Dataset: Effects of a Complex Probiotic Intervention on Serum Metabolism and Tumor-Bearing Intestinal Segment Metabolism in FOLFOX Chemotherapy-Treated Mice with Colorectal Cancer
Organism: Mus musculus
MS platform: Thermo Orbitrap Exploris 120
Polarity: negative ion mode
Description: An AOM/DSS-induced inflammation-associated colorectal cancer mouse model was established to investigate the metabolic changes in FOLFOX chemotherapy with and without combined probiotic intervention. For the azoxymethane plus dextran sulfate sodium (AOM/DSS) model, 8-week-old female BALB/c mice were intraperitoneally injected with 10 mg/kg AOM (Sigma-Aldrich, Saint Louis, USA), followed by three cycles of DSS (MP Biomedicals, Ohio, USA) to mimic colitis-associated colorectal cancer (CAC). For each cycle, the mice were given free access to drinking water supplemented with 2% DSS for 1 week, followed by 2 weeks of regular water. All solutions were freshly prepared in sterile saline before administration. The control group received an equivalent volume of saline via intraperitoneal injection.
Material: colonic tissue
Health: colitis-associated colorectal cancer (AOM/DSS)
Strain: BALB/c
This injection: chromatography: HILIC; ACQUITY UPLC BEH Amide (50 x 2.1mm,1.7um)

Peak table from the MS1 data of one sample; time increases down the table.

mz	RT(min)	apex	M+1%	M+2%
321.209	0.22	2.1e6	-	-
549.284	0.22	2.0e6	-	-
215.001	0.22	2.0e6	-	-
229.053	0.22	1.9e6	-	-
234.983	0.22	1.8e6	-	-
566.253	0.22	1.7e6	-	-
337.037	0.22	1.5e6	-	-
377.068	0.22	1.4e6	-	-
206.952	0.22	1.4e6	-	-
216.055	0.22	1.3e6	-	-
208.948	0.22	7.1e5	-	-
117.020	0.22	6.6e5	-	-
229.017	0.22	5.9e5	-	-
204.980	0.22	2.9e5	-	-
96.959	0.22	2.4e5	-	-
473.281	0.23	2.0e6	25	-
393.063	0.23	1.9e6	-	-
230.996	0.23	1.0e6	-	-
382.233	0.23	5.5e5	-	-
245.011	0.23	4.3e5	-	-
425.256	0.24	1.4e6	-	-
245.048	0.24	1.2e6	-	-
323.167	0.24	1.1e6	-	-
250.144	0.24	1.0e6	-	-
275.022	0.24	5.5e5	-	-
410.160	0.24	4.2e5	-	-
188.001	0.25	2.1e6	-	-
173.986	0.25	7.6e5	-	-
529.302	0.26	1.9e6	-	-
635.525	0.26	1.9e6	-	-
709.538	0.26	1.7e6	-	-
707.523	0.26	1.0e6	-	-
261.006	0.26	4.7e5	-	-
602.443	0.27	1.7e6	-	-
427.141	0.27	7.0e5	-	-
225.044	0.27	6.2e5	-	-
218.996	0.29	2.1e6	-	-
551.265	0.29	1.7e6	-	-
99.007	0.29	1.4e6	-	-
276.028	0.29	7.9e5	-	-
657.510	0.30	1.7e6	-	-
739.509	0.31	1.9e6	-	-
269.211	0.31	1.9e6	-	-
606.460	0.31	1.7e6	-	-
558.459	0.31	1.4e6	-	-
682.511	0.31	1.0e6	-	-
507.271	0.32	1.7e6	-	-
740.519	0.32	1.5e6	-	-
319.263	0.32	1.2e6	-	-
510.458	0.32	1.0e6	-	-
714.507	0.32	9.0e5	-	-
291.231	0.33	1.1e6	-	-
1036.793	0.33	1.0e6	-	-
1040.820	0.33	6.9e5	-	-
1062.805	0.34	2.0e6	54	-
511.302	0.34	1.9e6	-	-
385.234	0.34	1.8e6	-	-
146.965	0.34	1.8e6	-	-
297.278	0.34	1.5e6	-	-
716.521	0.34	1.3e6	-	-
1086.806	0.34	1.3e6	-	-
1060.792	0.34	1.1e6	-	-
335.077	0.34	1.1e6	-	-
743.539	0.34	1.0e6	-	-
1085.796	0.34	9.2e5	-	-
401.233	0.34	7.2e5	-	-
388.209	0.35	2.0e6	-	-
412.209	0.35	2.0e6	-	-
379.249	0.35	1.7e6	-	-
340.117	0.35	1.5e6	-	-
249.006	0.35	1.3e6	-	-
375.218	0.35	1.2e6	-	-
404.182	0.35	1.0e6	-	-
423.219	0.35	1.0e6	-	-
315.253	0.35	7.9e5	-	-
156.004	0.35	6.7e5	-	-
481.254	0.35	6.4e5	-	-
256.027	0.36	1.8e6	-	-
311.294	0.36	1.4e6	-	-
645.427	0.36	1.4e6	-	-
277.121	0.36	1.3e6	-	-
154.036	0.36	1.2e6	-	-
582.458	0.36	7.7e5	-	-
868.517	0.36	7.1e5	-	-
427.157	0.36	5.7e5	-	-
681.509	0.37	1.8e6	-	-
263.022	0.37	1.7e6	-	-
451.088	0.37	1.6e6	-	-
705.507	0.37	1.4e6	68	-
133.991	0.37	1.2e6	-	-
684.527	0.37	1.2e6	-	-
218.045	0.37	1.1e6	-	-
822.533	0.37	1.1e6	-	-
140.010	0.37	1.0e6	-	-
786.505	0.37	9.8e5	-	-
466.306	0.37	9.0e5	-	-
256.996	0.37	8.4e5	-	-
840.742	0.37	5.9e5	-	-
291.039	0.37	5.3e5	-	-
249.185	0.38	1.8e6	-	-
474.260	0.38	1.8e6	-	-
206.045	0.38	1.2e6	-	-
496.288	0.38	9.5e5	-	-
239.200	0.38	7.9e5	-	-
442.293	0.38	6.8e5	-	-
98.024	0.38	6.4e5	-	-
844.518	0.38	5.1e5	-	-
116.035	0.40	2.1e6	-	-
421.257	0.40	1.8e6	-	-
177.040	0.40	1.6e6	-	-
442.243	0.40	1.5e6	-	-
195.007	0.40	1.4e6	-	-
86.024	0.40	1.3e6	-	-
100.004	0.40	9.8e5	-	-
223.169	0.40	9.3e5	-	-
200.049	0.40	9.2e5	-	-
123.975	0.40	6.7e5	-	-
225.006	0.40	5.6e5	-	-
796.517	0.41	2.0e6	-	-
323.258	0.41	2.0e6	-	-
254.053	0.41	1.5e6	-	-
163.039	0.41	1.4e6	-	-
197.154	0.41	1.1e6	-	-
384.255	0.41	9.8e5	-	-
329.101	0.41	7.5e5	-	-
308.118	0.41	7.5e5	-	-
198.040	0.41	7.0e5	-	-
353.209	0.41	5.8e5	-	-
363.251	0.42	1.5e6	-	-
283.227	0.42	1.5e6	-	-
776.550	0.42	1.3e6	-	-
169.123	0.42	9.8e5	-	-
148.040	0.42	9.1e5	-	-
427.232	0.42	6.7e5	-	-
453.247	0.43	1.9e6	-	-
461.273	0.43	1.4e6	-	-
457.280	0.43	1.4e6	-	-
534.275	0.43	1.3e6	-	-
689.313	0.43	1.1e6	-	-
479.263	0.43	1.1e6	-	-
175.024	0.43	8.7e5	-	-
489.305	0.43	7.7e5	-	-
511.286	0.43	7.6e5	-	-
83.013	0.43	6.6e5	-	-
505.278	0.43	6.5e5	-	-
316.115	0.43	6.3e5	-	-
682.319	0.43	6.2e5	-	-
379.224	0.43	5.7e5	-	-
261.043	0.43	5.6e5	-	-
537.305	0.43	5.1e5	-	-
265.055	0.43	4.0e5	-	-
241.180	0.44	1.9e6	-	-
364.050	0.44	1.7e6	-	-
208.985	0.44	1.7e6	-	-
262.050	0.44	1.5e6	-	-
85.029	0.44	1.3e6	-	-
451.281	0.44	1.2e6	-	-
449.265	0.44	1.1e6	-	-
187.133	0.44	9.3e5	-	-
167.107	0.44	6.6e5	-	-
115.003	0.45	1.9e6	-	-
221.081	0.45	1.6e6	-	-
337.236	0.45	1.6e6	-	-
243.195	0.45	1.5e6	-	-
401.104	0.45	1.3e6	-	-
357.047	0.45	1.1e6	-	-
311.221	0.45	6.9e5	-	-
271.959	0.45	6.6e5	-	-
269.961	0.45	5.7e5	-	-
481.255	0.45	5.0e5	-	-
142.025	0.45	3.5e5	-	-
792.576	0.45	3.2e5	-	-
437.304	0.46	2.1e6	-	-
267.195	0.46	1.6e6	-	-
153.019	0.46	1.4e6	-	-
173.117	0.46	7.5e5	-	-
240.055	0.46	6.9e5	-	-
821.564	0.46	6.6e5	-	-
423.286	0.46	6.6e5	-	-
155.107	0.46	5.9e5	-	-
211.133	0.46	4.9e5	-	-
378.236	0.46	4.0e5	-	-
339.325	0.46	3.8e5	-	-
380.251	0.46	3.7e5	-	-
130.087	0.46	3.5e5	-	-
742.536	0.46	3.0e5	-	-
117.928	0.46	2.4e5	-	-
215.164	0.47	1.6e6	-	-
360.253	0.47	1.3e6	-	-
313.237	0.47	1.1e6	-	-
265.180	0.47	1.1e6	-	-
101.060	0.47	6.6e5	-	-
217.002	0.47	5.3e5	-	-
596.523	0.47	4.7e5	-	-
129.091	0.48	1.5e6	-	-
338.269	0.48	4.8e5	-	-
183.065	0.48	4.4e5	-	-
134.894	0.48	4.1e5	-	-
112.051	0.48	3.7e5	-	-
143.991	0.48	3.6e5	-	-
